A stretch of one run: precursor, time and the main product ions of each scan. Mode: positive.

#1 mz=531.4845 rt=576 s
strong (>30%): 531.489
medium (5-30%): 90.976 158.966 226.953 436.942
weak (<5%): 80.946 101.074 113.136 149.058 152.990 170.032 189.017 195.966 199.992 227.959 234.018 251.089 253.053 291.115 294.927 323.170 331.163 366.981 368.952 384.176 395.029 397.249 399.930 418.999 439.127 446.008 487.025 489.217 512.446 529.341 529.399

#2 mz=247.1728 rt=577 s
strong (>30%): 124.086
medium (5-30%): 99.093
weak (<5%): 119.059 148.091 149.075 176.082 187.092 204.120 206.156

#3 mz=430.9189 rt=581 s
strong (>30%): 90.976 158.965 226.952 429.289
medium (5-30%): 92.978 125.090 126.034 137.030 139.111 148.007 169.042 179.068 184.898 190.997 195.104 227.944 229.051 259.002 280.999 286.199 292.961 295.892 296.899 297.103 305.029 314.938 317.878 318.870 345.241 364.948 375.244 387.980 404.997 428.227 428.308 428.342

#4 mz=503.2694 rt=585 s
strong (>30%): 124.086 153.092 181.008 184.890 226.938 233.035 236.766 298.185 445.272 457.252 457.283 458.278 464.521 501.278 501.340 501.524
medium (5-30%): 90.977 101.060 140.048 147.016 151.013 152.007 157.807 162.996 183.069 248.971 255.120 288.153 295.898 301.225 306.259 318.245 361.240 365.033 415.221 424.268

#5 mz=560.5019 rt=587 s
strong (>30%): 226.952 515.314 560.498
medium (5-30%): 97.066 158.967 168.038 198.997 213.991 243.115 257.995 258.888 269.979 278.221 281.288 282.279 293.895 299.304 317.060 325.988 328.155 359.964 381.196 386.960 411.913 422.977 423.957 471.242 490.966 516.328 555.685 557.093 557.214 557.299 557.383 557.449 558.414

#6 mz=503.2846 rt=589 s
strong (>30%): 503.282
medium (5-30%): 82.942 123.041 148.021 155.113 169.035 197.017 216.923 227.065 235.951 237.930 241.890 252.901 255.049 268.966 269.003 269.135 270.975 296.908 297.164 298.979 301.063 311.867 325.861 341.201 343.224 365.011 389.909 433.994 459.283 463.316 500.194 501.176 501.274 501.353 501.777

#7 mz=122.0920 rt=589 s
strong (>30%): 87.234 99.630

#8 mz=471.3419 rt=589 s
strong (>30%): 126.101 138.067 144.903 147.011 148.006 191.019 205.949 213.988 226.942 255.119 265.145 274.917 285.132 293.896 304.085 320.858 326.889 333.212 336.917 337.107 341.049 368.125 376.073 403.200 415.251 451.215 463.284 469.166 469.232 469.331
medium (5-30%): 235.012 247.977 295.894 336.985 380.913 402.954

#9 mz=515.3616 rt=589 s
strong (>30%): 101.074 134.994 158.965 183.907 195.969 245.065 254.053 263.960 278.984 281.142 309.134 313.163 314.985 331.953 376.884 467.924 513.223 513.345
medium (5-30%): 87.977 118.987 173.155 176.037 184.880 213.976 253.934 255.007 255.107 338.924 342.966 371.926 375.202 443.883 469.313 470.361 512.357 513.526

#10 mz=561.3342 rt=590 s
strong (>30%): 559.377 559.516
medium (5-30%): 90.975 101.069 104.007 145.007 147.011 158.858 158.966 195.972 216.920 221.118 226.941 235.127 252.271 264.266 295.901 305.188 310.313 326.982 337.110 341.087 354.953 393.282 432.001 457.278 470.945 490.958 491.043 515.298 526.359 559.311
weak (<5%): 257.083 296.897 390.959 403.275

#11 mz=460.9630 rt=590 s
strong (>30%): 90.977 158.965 195.972 226.953
medium (5-30%): 87.978 95.046 104.989 105.005 148.015 170.029 177.118 200.971 213.986 236.966 249.147 254.063 260.955 263.948 280.024 292.985 294.936 310.911 323.050 326.883 333.005 335.954 368.954 369.968 399.224 426.243 427.188 458.283 458.327 459.228 459.287 459.332

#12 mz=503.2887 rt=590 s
strong (>30%): 503.285
medium (5-30%): 87.972 99.041 100.115 135.007 163.000 225.999 229.047 233.029 253.931 276.290 302.036 339.145 364.978 368.954 369.012 377.234 445.362 457.277 501.281 501.335 501.386 501.769
weak (<5%): 133.014 140.977 212.005 216.933 229.090 243.952 259.122 266.922 288.951 369.054 386.977 403.322 482.957

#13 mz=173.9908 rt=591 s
strong (>30%): 94.067 105.002 130.063 131.062 147.077 158.071 173.991

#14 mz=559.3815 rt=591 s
strong (>30%): 559.384
medium (5-30%): 87.041 90.970 101.071 121.103 139.074 147.014 169.037 170.028 172.962 183.907 184.893 215.918 216.916 233.028 256.024 292.767 307.984 347.112 351.082 352.812 353.149 354.878 355.143 360.342 362.915 368.953 401.229 409.952 458.272 463.403 541.292 556.166 556.377 557.307 557.372

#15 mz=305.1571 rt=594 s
strong (>30%): 170.029 190.019 305.160
medium (5-30%): 82.025 100.111 104.008 105.001 152.009 168.021 168.036 169.038 172.990 191.105 201.128 212.236 247.056 258.010 259.017 303.086 303.136 303.186

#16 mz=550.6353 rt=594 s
strong (>30%): 550.631
medium (5-30%): 190.021 200.112 226.956 298.340 331.953 402.273 433.878 480.937 530.348 548.286 548.361
weak (<5%): 99.076 147.011 172.985 191.026 195.953 213.028 216.950 222.968 229.132 233.915 247.138 259.053 269.022 269.143 283.117 316.987 329.024 346.122 391.112 461.376 492.235 530.852 533.802 547.342

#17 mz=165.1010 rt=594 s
strong (>30%): 124.087
medium (5-30%): 107.055 125.078 148.089
weak (<5%): 82.025 125.106 136.084 137.107 149.085 150.116

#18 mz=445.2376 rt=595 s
strong (>30%): 443.337 445.243
medium (5-30%): 195.973 208.873 226.951 233.030 259.043 263.958 331.941 399.239 399.275 443.196 443.229 443.293
weak (<5%): 100.112 105.009 106.966 123.032 151.013 162.999 168.032 171.034 171.971 177.016 193.117 199.999 226.768 264.971 291.001 341.172 343.162 389.237 399.879 399.937 400.242 400.932

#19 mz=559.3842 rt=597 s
strong (>30%): 559.383
medium (5-30%): 87.044 115.052 133.083 135.002 158.956 170.026 191.021 204.104 206.205 216.924 226.953 236.050 260.032 261.901 262.169 271.950 284.080 295.891 305.058 325.032 343.903 375.120 421.157 431.849 440.070 447.304 458.296 490.943 514.023 515.308 516.323 526.966 556.360 557.294 557.516

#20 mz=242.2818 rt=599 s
strong (>30%): 242.284
medium (5-30%): 87.975 90.977 105.002 107.966 109.015 173.986 196.101 201.127
weak (<5%): 85.101 172.978 225.115

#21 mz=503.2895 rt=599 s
strong (>30%): 503.283
medium (5-30%): 90.974 191.016 226.953 233.019 239.985 257.109 375.237 457.278 501.321
weak (<5%): 147.008 162.986 187.900 218.910 237.113 237.959 239.132 248.093 259.125 284.821 287.302 299.995 301.994 304.130 310.860 317.137 322.887 340.934 361.147 367.796 369.000 369.172 370.011 399.236 469.258 500.297

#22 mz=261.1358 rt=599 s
strong (>30%): 90.976 126.029 205.148
medium (5-30%): 133.966 158.964 161.013 173.986 190.097 201.206 205.125 215.995 245.164 259.121

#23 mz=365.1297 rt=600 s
strong (>30%): 90.976 158.964 226.952
medium (5-30%): 87.977 92.980 124.072 160.951 162.999 170.028 179.107 184.888 213.012 221.112 230.987 231.056 234.940 241.099 243.101 249.118 253.931 255.133 279.177 294.949 298.973 303.193 307.108 319.128 322.085 322.194 323.164 327.233 351.130 363.169 363.260

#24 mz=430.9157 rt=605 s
strong (>30%): 226.954 429.284
medium (5-30%): 90.977 158.964 197.087 223.923 226.769 226.911 295.894 332.229 428.316
weak (<5%): 143.045 151.932 153.107 162.024 168.042 195.974 203.102 227.948 228.957 270.894 290.865 298.957 304.978 316.937 318.911 318.972 323.105 343.194 362.039 364.997 368.155 386.174 387.235 389.262 428.119

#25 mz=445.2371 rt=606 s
strong (>30%): 443.340 445.241
medium (5-30%): 90.975 152.962 164.072 181.084 195.947 195.973 226.961 233.024 242.924 263.980 309.977 310.914 331.944 378.917 399.236 399.938 410.442 442.045 443.197 443.394
weak (<5%): 123.118 147.015 178.897 234.969 329.978 340.114 353.176 375.120 378.988 380.985 387.164 404.974 442.448 443.233

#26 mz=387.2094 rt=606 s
strong (>30%): 385.257
medium (5-30%): 80.948 82.945 87.978 92.980 136.043 148.010 148.956 149.008 168.038 169.035 171.028 172.958 191.015 191.985 194.190 233.028 234.021 250.069 255.046 255.122 280.986 284.081 311.154 319.005 327.214 341.195 342.191 359.428 384.677 385.159 385.187 385.296
weak (<5%): 173.991 195.976

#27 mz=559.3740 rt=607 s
strong (>30%): 559.381
medium (5-30%): 90.976 102.128 106.952 145.089 190.026 203.132 215.052 226.956 235.964 238.961 257.015 285.127 291.945 296.987 301.079 341.036 352.895 354.237 378.166 379.982 390.024 437.004 449.989 457.284 467.003 515.018 515.308 516.308 538.351 556.378 557.183 557.310 557.416 557.451 557.508

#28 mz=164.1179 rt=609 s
strong (>30%): 124.085 148.088
medium (5-30%): 122.070 124.033 147.092 164.118
weak (<5%): 82.051 84.045 107.083 149.091

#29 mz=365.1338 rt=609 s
strong (>30%): 90.976 158.966 226.952 365.135
medium (5-30%): 123.043 147.075 151.011 156.025 191.015 197.065 206.083 226.929 241.112 253.117 275.149 295.177 363.187
weak (<5%): 153.048 162.999 180.958 184.880 243.103 253.148 266.079 285.310 317.878 327.144 333.186 363.235 363.285

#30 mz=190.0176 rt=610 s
strong (>30%): 87.976 104.008
medium (5-30%): 105.002 107.058 122.018 130.023 132.082 147.014 147.051 148.008 148.091 149.058 151.080 164.119 173.085
weak (<5%): 130.128 162.085

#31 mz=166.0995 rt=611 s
strong (>30%): 124.087 166.098
medium (5-30%): 125.081
weak (<5%): 82.025 83.059 84.047 85.039 107.060 124.126

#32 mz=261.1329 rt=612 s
strong (>30%): 261.133
medium (5-30%): 90.978 91.974 126.029 158.966 173.989 203.129 213.985
weak (<5%): 95.050 164.104 214.080 215.995 245.148

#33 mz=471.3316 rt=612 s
strong (>30%): 471.330
medium (5-30%): 81.030 87.973 88.979 105.017 112.085 113.047 148.011 168.033 173.980 174.956 200.957 233.036 254.989 259.006 261.026 265.019 271.003 277.102 282.954 294.903 295.913 300.915 301.005 306.041 333.324 336.938 339.083 343.196 345.234 346.000 409.149 426.909 427.977 457.219 469.238

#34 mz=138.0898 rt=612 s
strong (>30%): 96.080 121.072 123.084

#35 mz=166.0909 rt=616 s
strong (>30%): 124.088
medium (5-30%): 125.074 148.087
weak (<5%): 81.040 83.058 84.043 84.057 121.048 123.090 126.056 126.075 135.922 149.073

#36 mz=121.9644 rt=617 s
strong (>30%): 121.965
medium (5-30%): 94.065 105.063

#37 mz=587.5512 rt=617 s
strong (>30%): 587.551
medium (5-30%): 90.976 170.024 195.971 226.947 231.068 259.008 268.963 293.210 304.231 321.239 324.003 354.978 368.951 386.956 451.222 494.890 520.259 585.430
weak (<5%): 122.020 148.002 158.967 162.026 169.036 206.139 252.968 262.105 291.053 298.975 300.952 320.991 383.006 416.146 426.913 515.216 543.365

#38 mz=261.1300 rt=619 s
strong (>30%): 261.134
medium (5-30%): 90.976 124.038 126.028 127.032 145.061 146.098 158.958 162.067 206.116
weak (<5%): 123.940

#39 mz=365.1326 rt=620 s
strong (>30%): 90.975 158.966 226.951 365.135
medium (5-30%): 132.988 147.013 161.022 162.997 164.992 213.973 227.956 252.879 269.097 298.973 324.154 363.230
weak (<5%): 83.008 158.935 182.896 202.159 211.164 230.994 261.115 275.160 296.154 296.244 299.079 310.136 316.983 363.263 363.311

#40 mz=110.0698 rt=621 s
strong (>30%): 110.071
medium (5-30%): 108.078

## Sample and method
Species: Homo sapiens
Instrument: impact
Material: feces
Method: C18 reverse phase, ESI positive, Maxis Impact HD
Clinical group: healthy
Extract: ethanol-water (9:1)
Time: day 0
Data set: Malawi Legume Study
